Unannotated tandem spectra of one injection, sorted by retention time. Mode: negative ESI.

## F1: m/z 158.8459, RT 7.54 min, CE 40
#ProductMz | I
61.987 | 1.00
70.998 | 0.08
86.993 | 0.12
100.932 | 0.08
102.988 | 0.20
114.988 | 0.12
115.920 | 0.10
130.983 | 0.69
131.984 | 0.09
132.980 | 0.04
158.846 | 0.54

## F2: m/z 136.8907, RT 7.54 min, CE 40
#ProductMz | I
94.930 | 0.28
110.925 | 1.00
136.891 | 0.18

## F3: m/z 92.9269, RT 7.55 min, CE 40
#ProductMz | I
73.929 | 0.04
92.927 | 1.00

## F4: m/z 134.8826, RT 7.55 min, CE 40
#ProductMz | I
92.024 | 0.60
99.925 | 1.00

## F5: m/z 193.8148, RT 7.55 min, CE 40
#ProductMz | I
158.846 | 0.10
160.841 | 1.00
193.815 | 0.04

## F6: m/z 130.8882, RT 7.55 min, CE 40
#ProductMz | I
130.086 | 0.01
130.888 | 1.00
130.925 | 0.02

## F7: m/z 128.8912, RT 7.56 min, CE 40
#ProductMz | I
128.891 | 1.00
128.927 | 0.02

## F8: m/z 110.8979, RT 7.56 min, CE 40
#ProductMz | I
85.041 | 0.41
110.898 | 1.00

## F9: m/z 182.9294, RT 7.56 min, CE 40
#ProductMz | I
61.987 | 1.00
182.929 | 0.56

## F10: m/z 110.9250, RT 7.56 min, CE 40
#ProductMz | I
98.648 | 0.02
110.925 | 1.00

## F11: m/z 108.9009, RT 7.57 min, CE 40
#ProductMz | I
90.430 | 0.38
108.901 | 1.00

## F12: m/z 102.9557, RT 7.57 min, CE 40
#ProductMz | I
60.969 | 0.29
62.633 | 0.27
76.964 | 0.28
92.959 | 1.00

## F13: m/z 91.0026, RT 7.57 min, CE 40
#ProductMz | I
50.856 | 0.98
58.493 | 0.98
59.894 | 1.00
78.032 | 0.97

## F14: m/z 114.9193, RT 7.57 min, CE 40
#ProductMz | I
99.925 | 1.00
102.988 | 0.10
114.918 | 0.59

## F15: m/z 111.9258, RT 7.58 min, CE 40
#ProductMz | I
54.840 | 0.16
68.995 | 0.21
111.926 | 1.00

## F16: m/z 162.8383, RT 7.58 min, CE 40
#ProductMz | I
136.931 | 0.01
162.838 | 1.00

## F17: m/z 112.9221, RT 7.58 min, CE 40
#ProductMz | I
97.930 | 0.03
102.988 | 0.03
112.922 | 1.00

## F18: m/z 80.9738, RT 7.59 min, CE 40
#ProductMz | I
59.867 | 1.00

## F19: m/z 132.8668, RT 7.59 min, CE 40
#ProductMz | I
92.024 | 0.05
99.924 | 0.10
115.920 | 0.06
132.866 | 1.00

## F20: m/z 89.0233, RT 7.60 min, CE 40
#ProductMz | I
70.837 | 0.01
71.013 | 0.02
87.008 | 0.02
89.023 | 1.00

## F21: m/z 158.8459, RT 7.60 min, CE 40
#ProductMz | I
61.987 | 0.98
70.998 | 0.11
86.993 | 0.20
100.932 | 0.10
102.988 | 0.35
103.989 | 0.04
114.988 | 0.19
115.920 | 0.12
130.983 | 1.00
131.984 | 0.14
132.980 | 0.04
158.845 | 0.46

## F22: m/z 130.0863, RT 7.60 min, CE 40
#ProductMz | I
102.987 | 0.33
130.087 | 1.00

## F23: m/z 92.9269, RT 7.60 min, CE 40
#ProductMz | I
78.896 | 0.04
92.927 | 1.00

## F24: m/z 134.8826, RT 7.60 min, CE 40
#ProductMz | I
92.024 | 0.56
99.925 | 1.00

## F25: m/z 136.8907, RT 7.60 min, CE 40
#ProductMz | I
94.930 | 0.26
110.925 | 1.00
136.891 | 0.18

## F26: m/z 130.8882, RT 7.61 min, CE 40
#ProductMz | I
102.987 | 0.01
130.888 | 1.00

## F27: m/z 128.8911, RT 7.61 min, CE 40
#ProductMz | I
128.856 | 0.01
128.866 | 0.01
128.891 | 1.00
128.928 | 0.01
128.933 | 0.01

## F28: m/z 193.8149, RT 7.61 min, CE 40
#ProductMz | I
158.846 | 0.10
160.841 | 1.00
193.815 | 0.04

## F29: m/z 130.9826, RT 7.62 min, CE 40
#ProductMz | I
130.888 | 1.00
130.926 | 0.01
130.934 | 0.01

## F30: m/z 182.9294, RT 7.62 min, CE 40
#ProductMz | I
61.987 | 1.00
182.929 | 0.55

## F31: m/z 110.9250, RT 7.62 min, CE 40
#ProductMz | I
75.886 | 0.03
110.925 | 1.00

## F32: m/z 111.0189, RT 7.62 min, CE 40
#ProductMz | I
104.142 | 0.15
111.019 | 1.00

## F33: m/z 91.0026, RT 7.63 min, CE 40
#ProductMz | I
56.962 | 0.95
59.896 | 0.97
73.127 | 0.90
80.935 | 1.00

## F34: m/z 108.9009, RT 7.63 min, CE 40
#ProductMz | I
92.236 | 0.30
108.901 | 1.00

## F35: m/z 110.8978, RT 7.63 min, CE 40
#ProductMz | I
110.899 | 0.06
110.925 | 1.00
111.019 | 0.17

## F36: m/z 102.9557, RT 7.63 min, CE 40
#ProductMz | I
58.970 | 0.33
61.074 | 0.38
71.036 | 0.34
74.993 | 0.37
76.964 | 0.47
92.959 | 1.00

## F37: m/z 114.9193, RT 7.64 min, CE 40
#ProductMz | I
97.931 | 0.07
99.925 | 1.00
102.987 | 0.11
114.917 | 0.37

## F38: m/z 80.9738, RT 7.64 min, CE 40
#ProductMz | I
57.699 | 0.79
59.366 | 0.77
61.516 | 1.00

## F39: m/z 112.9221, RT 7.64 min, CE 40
#ProductMz | I
60.090 | 0.03
64.907 | 0.03
102.987 | 0.06
112.922 | 1.00

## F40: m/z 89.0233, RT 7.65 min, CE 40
#ProductMz | I
71.013 | 0.04
89.023 | 1.00

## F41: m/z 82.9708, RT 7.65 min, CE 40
#ProductMz | I
50.573 | 0.94
50.756 | 0.81
52.250 | 0.95
52.801 | 0.85
52.811 | 0.79
53.607 | 0.85
53.803 | 0.90
54.017 | 0.91
61.213 | 0.86
64.900 | 0.92
65.749 | 1.00
66.428 | 0.95
68.502 | 0.91
72.379 | 0.85
75.585 | 0.76

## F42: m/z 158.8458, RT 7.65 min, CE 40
#ProductMz | I
61.987 | 0.53
70.998 | 0.09
86.993 | 0.19
100.933 | 0.09
102.988 | 0.32
114.988 | 0.19
115.920 | 0.08
130.983 | 1.00
131.984 | 0.14
132.981 | 0.05
158.845 | 0.31

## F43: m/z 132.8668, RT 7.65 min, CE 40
#ProductMz | I
92.024 | 0.08
99.925 | 0.11
107.036 | 0.04
115.919 | 0.08
132.866 | 1.00

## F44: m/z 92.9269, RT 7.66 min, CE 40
#ProductMz | I
54.575 | 0.04
92.927 | 1.00

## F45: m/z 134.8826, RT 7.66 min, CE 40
#ProductMz | I
92.024 | 0.44
93.034 | 0.18
99.925 | 1.00
121.988 | 0.14

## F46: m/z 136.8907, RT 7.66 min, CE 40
#ProductMz | I
94.930 | 0.27
110.925 | 1.00
136.891 | 0.19

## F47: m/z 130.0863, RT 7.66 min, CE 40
#ProductMz | I
102.988 | 0.39
130.086 | 1.00

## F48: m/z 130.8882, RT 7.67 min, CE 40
#ProductMz | I
102.988 | 0.01
115.920 | 0.01
130.888 | 1.00

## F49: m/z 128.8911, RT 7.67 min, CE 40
#ProductMz | I
102.987 | 0.01
128.891 | 1.00

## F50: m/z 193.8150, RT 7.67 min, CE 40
#ProductMz | I
158.846 | 0.10
160.841 | 1.00
193.815 | 0.04

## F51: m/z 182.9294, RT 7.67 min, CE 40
#ProductMz | I
61.987 | 1.00
182.929 | 0.54

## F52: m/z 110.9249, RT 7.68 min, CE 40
#ProductMz | I
80.060 | 0.03
110.925 | 1.00

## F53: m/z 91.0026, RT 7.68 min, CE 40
#ProductMz | I
83.545 | 1.00

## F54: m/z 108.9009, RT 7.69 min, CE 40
#ProductMz | I
67.173 | 0.49
108.901 | 1.00

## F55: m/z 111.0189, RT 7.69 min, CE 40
#ProductMz | I
68.996 | 0.14
111.019 | 1.00

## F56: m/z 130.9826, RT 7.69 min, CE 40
#ProductMz | I
102.988 | 1.00
115.919 | 0.68

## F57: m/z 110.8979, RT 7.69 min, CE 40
#ProductMz | I
100.908 | 0.55
110.899 | 1.00

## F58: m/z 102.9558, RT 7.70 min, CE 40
#ProductMz | I
57.288 | 0.60
60.968 | 0.79
67.869 | 0.60
76.964 | 0.99
92.959 | 1.00

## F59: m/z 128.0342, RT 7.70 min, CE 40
#ProductMz | I
56.417 | 0.12
69.335 | 0.17
89.387 | 0.12
128.034 | 1.00

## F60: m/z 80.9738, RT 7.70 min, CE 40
#ProductMz | I
80.916 | 1.00

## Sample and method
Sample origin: Homo sapiens
MS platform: Thermo Q Exactive HF-X Orbitrap
Study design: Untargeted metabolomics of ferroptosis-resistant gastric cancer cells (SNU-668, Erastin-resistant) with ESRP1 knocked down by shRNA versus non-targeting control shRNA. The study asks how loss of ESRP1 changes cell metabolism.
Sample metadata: material: gastric cancer cells; method: negative ion mode; genotype: ESRP1 knockdown (shRNA); strain: SNU-668 Erastin-resistant; sample source: siESRP1_4
Project: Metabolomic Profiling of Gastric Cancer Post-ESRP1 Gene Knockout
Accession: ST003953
